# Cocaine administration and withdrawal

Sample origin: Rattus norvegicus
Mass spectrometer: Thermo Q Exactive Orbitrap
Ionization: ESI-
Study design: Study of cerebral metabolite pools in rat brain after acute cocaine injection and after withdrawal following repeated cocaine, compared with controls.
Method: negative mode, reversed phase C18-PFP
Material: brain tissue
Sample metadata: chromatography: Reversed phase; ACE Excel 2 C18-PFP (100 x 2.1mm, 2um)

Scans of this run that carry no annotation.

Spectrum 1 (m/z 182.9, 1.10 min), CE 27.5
165.0 (100)

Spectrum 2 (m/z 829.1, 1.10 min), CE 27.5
341.0 (14), 383.1 (5), 442.8 (8), 485.1 (4), 503.0 (51), 504.0 (20), 587.0 (9), 588.0 (11), 604.9 (8), 665.1 (100), 666.1 (60), 707.3 (5), 708.3 (7), 749.0 (17), 750.0 (22), 767.0 (16), 768.2 (11)

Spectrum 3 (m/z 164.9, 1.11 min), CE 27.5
121.0 (4), 136.9 (75), 138.0 (5), 148.9 (3), 164.9 (100)

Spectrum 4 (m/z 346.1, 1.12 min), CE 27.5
211.0 (100)

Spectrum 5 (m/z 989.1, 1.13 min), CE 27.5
323.1 (27), 503.1 (7), 545.2 (4), 587.0 (7), 604.8 (6), 664.9 (49), 707.4 (19), 749.2 (12), 827.1 (100), 869.3 (9), 911.2 (10)

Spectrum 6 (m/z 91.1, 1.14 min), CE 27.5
59.0 (7), 71.0 (9), 89.0 (3), 90.9 (100)

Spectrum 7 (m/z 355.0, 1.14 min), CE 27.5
293.1 (39), 311.0 (100)

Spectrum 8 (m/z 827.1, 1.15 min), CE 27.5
340.9 (12), 383.2 (19), 442.5 (10), 485.1 (25), 503.0 (69), 545.2 (31), 587.0 (25), 604.6 (9), 605.2 (8), 647.1 (5), 665.1 (100), 707.4 (13), 748.7 (13), 749.3 (93), 767.2 (21), 809.0 (45)

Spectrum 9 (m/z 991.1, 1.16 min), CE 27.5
383.1 (7), 485.1 (62), 486.1 (56), 605.1 (12), 606.1 (14), 665.1 (36), 666.1 (52), 707.2 (4), 708.3 (8), 749.0 (9), 750.0 (26), 768.0 (9), 827.3 (50), 828.1 (100), 870.2 (13), 911.4 (11), 912.1 (38), 930.0 (14)

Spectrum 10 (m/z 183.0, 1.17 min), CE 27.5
164.9 (100)

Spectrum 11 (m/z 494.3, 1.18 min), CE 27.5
142.9 (6), 161.0 (81), 220.9 (5), 272.0 (14), 276.9 (13), 326.1 (44), 333.0 (6), 370.3 (5), 374.5 (8), 412.9 (30), 413.9 (7), 417.4 (6), 434.2 (54), 449.3 (12), 451.4 (8), 455.1 (100), 464.0 (92), 464.7 (9), 476.1 (15), 477.0 (7), 483.4 (5), 485.2 (12)

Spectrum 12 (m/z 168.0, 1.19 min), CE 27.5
124.0 (100), 148.0 (78)
